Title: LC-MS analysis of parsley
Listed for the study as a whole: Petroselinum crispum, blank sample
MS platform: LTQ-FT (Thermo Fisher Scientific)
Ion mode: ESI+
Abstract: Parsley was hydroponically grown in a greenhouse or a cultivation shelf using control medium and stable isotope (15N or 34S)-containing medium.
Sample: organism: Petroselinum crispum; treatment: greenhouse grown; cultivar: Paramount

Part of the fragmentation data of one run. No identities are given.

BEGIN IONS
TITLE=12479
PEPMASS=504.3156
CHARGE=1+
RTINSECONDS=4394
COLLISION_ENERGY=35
253.2267 5
263.1279 4
297.1937 3
301.0392 100
323.2049 4
326.1799 5
329.3951 3
375.3576 4
381.1961 5
405.4424 7
413.4583 3
417.2981 3
441.4806 7
470.0613 28
470.9165 3
472.9435 4
484.3250 4
487.3099 16
END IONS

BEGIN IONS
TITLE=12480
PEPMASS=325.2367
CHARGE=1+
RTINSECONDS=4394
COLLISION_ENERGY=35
121.0606 3
135.0827 6
147.0904 3
149.0438 5
159.1442 3
173.1866 3
205.2167 4
215.1871 45
233.1605 100
235.2254 4
251.1767 9
268.1994 40
269.2379 12
307.2279 58
END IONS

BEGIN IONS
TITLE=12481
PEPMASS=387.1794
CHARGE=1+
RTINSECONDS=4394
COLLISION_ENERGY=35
119.0320 36
127.0085 39
137.0785 14
157.0024 6
183.1084 4
203.0725 3
223.0961 3
233.0421 21
245.1377 14
255.0810 5
262.9386 51
265.0553 25
281.1429 100
326.9830 7
341.3475 7
345.2012 3
369.1945 25
END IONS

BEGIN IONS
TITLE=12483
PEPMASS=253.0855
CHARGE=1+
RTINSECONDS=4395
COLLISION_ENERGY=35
106.9991 3
129.0109 10
150.9403 100
152.0102 4
166.9737 3
197.1380 5
225.1244 8
238.1077 18
253.0887 68
END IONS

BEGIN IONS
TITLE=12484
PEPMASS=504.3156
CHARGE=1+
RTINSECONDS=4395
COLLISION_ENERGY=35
234.1983 7
266.1917 3
279.2752 7
288.9590 7
291.2230 4
301.1325 100
310.2415 6
326.2544 19
360.9969 5
371.1762 4
385.2784 4
427.4317 3
443.6901 5
445.1679 4
447.3673 9
459.2673 3
469.7422 13
470.3880 41
485.9407 7
487.1768 12
488.5106 13
490.3621 6
END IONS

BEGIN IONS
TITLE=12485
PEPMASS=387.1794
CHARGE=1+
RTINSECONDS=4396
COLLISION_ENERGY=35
118.9778 56
126.9092 71
136.9906 17
145.0279 18
173.1225 6
183.0804 3
203.0618 11
214.7714 4
233.0027 26
237.2456 7
244.9879 20
255.1277 5
262.9201 90
265.1388 41
281.0681 100
292.2971 3
295.0576 5
306.3824 6
369.2852 28
END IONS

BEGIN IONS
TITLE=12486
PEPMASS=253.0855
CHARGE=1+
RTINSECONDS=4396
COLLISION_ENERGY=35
128.9744 9
129.9969 5
150.9416 100
151.9589 40
179.0219 4
198.1031 4
225.1389 8
226.1501 5
236.1705 6
238.1077 10
239.1260 9
END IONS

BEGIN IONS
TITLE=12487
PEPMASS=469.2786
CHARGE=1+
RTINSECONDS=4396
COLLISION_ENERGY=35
147.1243 6
158.9524 9
160.0679 7
171.0811 8
215.1232 18
216.1390 24
226.2479 6
232.2517 6
272.3244 7
276.2889 7
290.3505 9
300.2487 6
306.2649 17
307.3846 50
308.2748 100
314.2322 6
324.3775 13
342.3015 17
360.1427 9
416.3875 35
434.3741 28
452.3213 61
END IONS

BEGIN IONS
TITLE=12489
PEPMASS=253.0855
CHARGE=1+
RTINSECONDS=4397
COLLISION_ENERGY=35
128.9897 9
130.0290 3
150.9537 100
151.9931 21
179.1455 3
197.0330 4
225.1344 6
226.1218 5
238.0165 12
239.0137 9
END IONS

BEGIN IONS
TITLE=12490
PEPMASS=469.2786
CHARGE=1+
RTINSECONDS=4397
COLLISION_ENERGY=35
145.0559 8
149.1162 6
156.8941 6
158.9647 9
171.1350 6
174.1999 11
216.1894 26
233.2155 13
234.1372 19
240.1457 7
306.2313 16
307.3011 44
308.2483 100
318.2130 7
324.1759 16
342.3292 18
378.2719 8
392.2303 6
398.2647 6
416.3289 48
434.4074 25
452.2549 50
END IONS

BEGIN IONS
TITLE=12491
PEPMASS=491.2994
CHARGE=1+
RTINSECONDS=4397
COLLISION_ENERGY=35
146.9930 19
220.9893 6
235.2127 5
291.2003 5
309.2795 46
327.3802 44
473.2356 100
END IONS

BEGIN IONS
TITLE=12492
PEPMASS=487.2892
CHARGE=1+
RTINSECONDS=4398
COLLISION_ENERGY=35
202.8219 19
249.1602 13
254.1563 20
254.9642 13
266.1507 19
283.1453 15
286.3414 12
322.2055 13
342.0533 16
356.3056 14
378.4077 20
389.3845 16
414.3783 15
416.3412 36
427.9597 17
431.4341 13
441.9462 36
452.3116 30
453.1779 15
456.2208 26
470.2420 100
471.1313 35
END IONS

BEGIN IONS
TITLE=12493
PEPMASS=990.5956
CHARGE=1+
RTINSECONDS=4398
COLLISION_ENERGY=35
317.3564 12
648.5787 27
706.3575 9
810.4333 25
827.1685 6
828.3374 100
936.1808 8
946.3263 20
972.3354 27
END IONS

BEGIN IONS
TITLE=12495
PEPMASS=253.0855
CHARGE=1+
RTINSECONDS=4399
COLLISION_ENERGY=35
102.9685 4
128.9843 10
129.9496 3
150.9293 100
151.9676 22
167.0949 3
197.0447 4
225.0627 9
226.1947 4
238.1418 13
239.1318 6
END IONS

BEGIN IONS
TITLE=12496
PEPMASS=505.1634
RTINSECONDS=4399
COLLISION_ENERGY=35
174.1640 4
195.1475 4
233.2677 8
252.9846 23
283.0298 9
285.0196 5
301.0591 100
307.2212 6
325.0970 26
326.2175 8
351.3810 4
373.3995 3
391.0283 5
405.4144 4
427.2672 4
440.4853 4
447.4940 5
461.2882 9
469.2034 89
470.3311 27
486.7604 39
487.4920 21
END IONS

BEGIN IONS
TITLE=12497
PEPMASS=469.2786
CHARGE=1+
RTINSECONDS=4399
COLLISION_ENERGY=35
160.0820 11
211.8178 9
214.1999 9
215.1917 14
216.2332 29
233.2038 11
240.1408 10
274.2377 7
276.3154 10
300.3088 7
306.2317 9
307.1985 40
308.2749 100
318.0408 10
324.2768 11
342.2585 23
360.2246 10
378.0847 7
398.1762 7
416.3660 37
434.3889 27
452.2544 41
END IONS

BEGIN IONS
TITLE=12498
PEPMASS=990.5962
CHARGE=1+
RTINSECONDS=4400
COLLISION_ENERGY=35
372.2011 4
388.0326 5
481.2368 4
504.3087 10
574.4146 8
665.8409 12
710.4359 11
739.0637 45
810.6348 18
815.6396 6
828.3173 100
915.6724 13
918.5835 8
936.4249 16
954.6711 12
959.8035 7
END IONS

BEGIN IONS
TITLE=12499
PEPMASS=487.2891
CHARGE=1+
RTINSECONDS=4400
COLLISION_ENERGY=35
226.1374 8
306.0336 8
308.1461 7
323.1423 9
338.7178 8
367.1297 8
369.1021 7
381.2370 11
393.0799 13
396.0623 15
409.9018 12
419.4922 16
431.9616 18
438.0121 18
440.5367 13
442.1998 17
443.1922 13
445.3536 20
452.2563 38
469.7867 43
470.5134 100
471.3943 14
END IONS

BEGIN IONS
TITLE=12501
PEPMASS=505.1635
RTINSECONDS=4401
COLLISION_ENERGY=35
215.2737 16
253.0567 55
283.1287 5
299.0655 8
301.2063 100
307.2598 9
325.1272 63
326.1489 37
337.2234 12
373.2131 5
380.2185 6
389.4518 7
391.1664 6
405.2777 6
447.3806 12
459.0801 7
469.2364 99
470.3311 53
472.8990 5
487.0041 90
487.8226 21
495.8517 5
END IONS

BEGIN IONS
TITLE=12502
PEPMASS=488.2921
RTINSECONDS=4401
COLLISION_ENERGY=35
171.0212 24
207.1376 21
231.0589 25
236.9769 18
262.1733 17
298.1854 19
324.1240 25
360.2309 40
378.0157 21
384.2697 31
396.3543 41
398.1281 18
409.1092 25
410.4118 18
414.7220 25
429.1139 25
432.2108 30
434.3354 32
441.6529 43
460.1585 36
470.1711 100
470.7975 27
END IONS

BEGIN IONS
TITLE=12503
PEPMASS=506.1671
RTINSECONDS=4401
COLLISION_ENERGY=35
253.1763 5
254.0826 7
263.1601 100
289.2205 3
302.0493 6
307.2733 4
349.0782 4
380.8479 3
425.0620 3
488.3315 6
END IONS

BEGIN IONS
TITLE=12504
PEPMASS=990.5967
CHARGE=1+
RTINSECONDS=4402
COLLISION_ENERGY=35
457.4353 7
485.4121 11
558.1756 16
664.5592 8
681.5438 32
699.4164 28
700.4128 14
707.5978 48
711.4330 42
739.4742 5
740.1612 11
810.5352 21
828.3729 100
843.6123 24
861.5791 10
930.3326 31
932.7112 9
960.0754 21
972.4785 17
END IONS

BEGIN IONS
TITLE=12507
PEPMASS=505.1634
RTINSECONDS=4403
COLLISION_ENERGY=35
171.1976 4
192.9450 4
208.9778 4
253.0896 100
263.0832 5
275.2991 10
300.9716 71
308.2164 4
321.2227 4
324.8643 19
325.8116 13
377.1696 4
387.3819 5
398.1908 5
440.7190 5
447.3119 5
459.2213 4
469.3768 13
470.2915 59
486.8006 16
487.5015 24
495.8786 8
END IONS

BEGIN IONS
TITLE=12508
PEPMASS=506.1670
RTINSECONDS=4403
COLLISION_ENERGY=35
197.0868 5
253.1189 10
254.2233 11
263.1837 100
270.8029 4
292.9065 4
301.0669 5
302.1498 9
307.2612 7
308.2670 4
410.1924 5
425.2164 12
425.9715 3
470.7063 5
487.3144 4
488.3109 5
497.6723 6
END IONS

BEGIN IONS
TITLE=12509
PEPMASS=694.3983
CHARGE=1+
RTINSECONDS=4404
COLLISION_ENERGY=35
242.9074 21
259.0456 11
261.3119 33
272.1205 9
341.0104 6
353.1581 100
439.2653 8
448.4192 5
497.0691 11
514.5762 47
515.4658 13
520.0357 6
521.3243 7
552.5307 12
562.0578 5
562.9672 6
595.4991 4
659.2503 14
662.5883 6
675.6531 43
676.7159 20
677.5178 5
END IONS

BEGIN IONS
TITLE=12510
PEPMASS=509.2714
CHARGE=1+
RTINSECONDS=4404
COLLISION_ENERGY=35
185.0444 41
203.0694 100
256.0614 9
259.0656 98
265.1102 8
318.2852 7
335.1376 11
344.9549 16
347.3349 64
358.3967 8
381.7805 10
401.1006 20
407.0953 9
419.3556 9
421.3851 9
435.4652 12
449.2863 15
451.3865 17
453.0959 15
465.0333 13
490.7357 30
491.4737 30
END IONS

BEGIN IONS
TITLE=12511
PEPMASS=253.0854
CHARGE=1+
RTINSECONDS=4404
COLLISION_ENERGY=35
103.8931 4
128.9411 11
130.0616 17
130.9074 4
150.9788 42
151.9470 100
153.0432 81
165.8132 4
167.1241 5
171.1160 4
184.1498 3
185.1219 4
187.0678 4
197.1260 4
199.1823 5
226.2442 4
227.1468 18
237.1991 15
239.0294 13
240.0255 28
END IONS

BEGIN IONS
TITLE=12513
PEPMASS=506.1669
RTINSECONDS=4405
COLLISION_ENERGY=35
150.0113 4
212.0568 4
253.0145 12
254.1163 20
263.0370 100
263.8024 10
293.7745 4
300.9375 7
302.1804 12
307.2419 18
346.1696 6
410.4793 3
425.2578 20
425.9546 8
444.2640 6
477.3072 4
488.1447 14
497.4979 14
END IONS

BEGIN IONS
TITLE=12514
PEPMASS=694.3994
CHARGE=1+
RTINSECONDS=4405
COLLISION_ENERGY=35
242.9496 14
261.3272 44
271.1063 16
335.3965 35
338.3566 15
350.2095 22
351.2692 13
352.7667 82
491.6969 16
497.3575 42
505.8008 12
514.7798 100
555.4588 18
562.1973 14
577.4350 15
648.2964 28
657.4067 20
659.1198 22
660.1282 17
664.3869 14
675.8642 49
676.5121 60
END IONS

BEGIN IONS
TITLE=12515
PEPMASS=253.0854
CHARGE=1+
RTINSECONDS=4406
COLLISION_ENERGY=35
128.9792 8
129.9639 20
131.0057 5
151.0386 67
151.9312 100
153.0735 90
168.0675 3
169.0939 6
171.1373 4
180.1773 4
185.1010 4
186.1375 4
199.0193 4
226.0593 6
227.0644 21
237.2380 7
239.0961 11
240.1134 22
END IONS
